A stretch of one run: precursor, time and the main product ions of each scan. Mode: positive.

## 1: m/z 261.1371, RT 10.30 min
90.9756 100
91.9714 28
104.0026 33
124.0885 28
125.0350 24
126.0275 81
126.0520 31
136.0867 69
146.0699 28
151.0882 30
195.9686 26
203.1065 28
205.1283 44
219.1870 27

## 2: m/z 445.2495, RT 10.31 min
90.9770 6
197.0850 6
213.0799 6
226.9507 8
263.9571 23
315.0443 7
331.9396 12
399.2384 6
442.3461 8
443.2197 10
443.2446 12
443.2781 6
443.3325 67
445.2439 100

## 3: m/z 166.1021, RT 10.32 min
84.0426 7
86.0580 2
108.9993 2
119.0470 2
123.0894 2
124.0469 2
124.0867 87
125.0720 9
125.0905 4
126.0887 3
138.0902 2
148.0882 11
150.0640 3
166.0984 100

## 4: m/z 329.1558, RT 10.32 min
90.9729 78
123.9404 33
148.0082 69
149.0594 80
158.9641 100
185.1304 34
190.9452 33
197.0792 55
208.9504 31
225.1147 42
239.0940 53
273.0732 44
299.3011 39
327.1750 53

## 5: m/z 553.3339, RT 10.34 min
90.9787 13
145.0937 12
147.0150 9
167.0196 9
177.1165 8
233.0353 9
298.3488 12
299.3487 18
365.2747 8
550.4766 14
550.6290 100
551.2902 13
551.3611 9
551.6365 60

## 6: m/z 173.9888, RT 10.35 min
87.9782 100
91.0539 91
102.0659 54
114.0603 83
158.0750 63
171.0949 60
173.9864 74

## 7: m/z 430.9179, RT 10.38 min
90.9744 21
158.9657 13
175.1114 6
226.9520 100
285.1310 5
294.9325 5
298.9720 8
358.1242 6
362.9172 5
366.4175 6
428.3087 16
429.2199 6
429.2896 33
429.3386 11

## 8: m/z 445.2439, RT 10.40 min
90.9753 16
152.9703 5
158.9652 6
195.9688 7
213.9878 9
225.0786 8
226.9461 16
239.0824 5
331.8990 5
376.0872 5
399.2291 18
443.2909 21
443.3270 24
445.2406 100

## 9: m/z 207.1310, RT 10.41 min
80.9392 20
82.0616 25
124.0805 21
124.1006 29
134.1206 33
148.0871 55
149.0870 45
150.0665 100
164.0971 27
165.1131 98
166.0960 70
166.1221 35
167.0969 28
191.0907 25

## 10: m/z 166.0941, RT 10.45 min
83.0579 2
84.0429 8
108.0739 1
122.0273 2
123.0910 4
124.0869 58
125.0749 4
126.0933 2
148.0863 17
149.0844 4
149.1065 1
151.0132 2
164.1071 2
166.0978 100

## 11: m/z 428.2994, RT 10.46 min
90.9767 34
158.9638 32
226.9087 10
226.9541 100
237.1052 7
303.9602 7
311.1472 8
324.1376 7
340.1737 7
362.9220 9
387.1658 9
399.3939 9
426.1767 8
426.2522 9

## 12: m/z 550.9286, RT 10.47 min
137.0555 32
147.0133 31
187.1421 35
235.0426 49
264.2665 47
283.0782 32
298.3537 100
327.2016 41
469.5061 31
509.4037 32
537.4499 32
548.0815 44
548.3564 38
549.3209 36

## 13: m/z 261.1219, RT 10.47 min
123.9381 27
124.0883 24
126.0241 100
135.0670 42
135.1031 25
158.9672 27
173.9883 67
176.0909 24
176.1200 24
193.0768 29
200.1474 24
205.1010 23
215.9569 25
243.0535 31

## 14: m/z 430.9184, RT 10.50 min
90.9757 15
96.8657 7
108.9931 4
158.9621 19
226.9530 100
227.9603 7
296.9487 4
298.9718 6
362.8975 5
393.1695 5
428.1977 4
428.3008 14
429.2816 20
429.3160 15

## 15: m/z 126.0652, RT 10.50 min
84.0438 10
84.0552 18
85.0389 26
98.0638 13
109.0661 7
109.0819 9
124.0882 10
126.0687 100

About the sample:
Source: Homo sapiens
Mass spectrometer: impact
Study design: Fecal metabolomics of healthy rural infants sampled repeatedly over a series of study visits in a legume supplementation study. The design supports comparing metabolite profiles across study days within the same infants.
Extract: ethanol-water (9:1)
Clinical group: healthy
Material: feces
Time: day 18
Method: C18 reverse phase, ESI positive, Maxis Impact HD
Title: Malawi Legume Study
Keywords: Stool, metabolomics
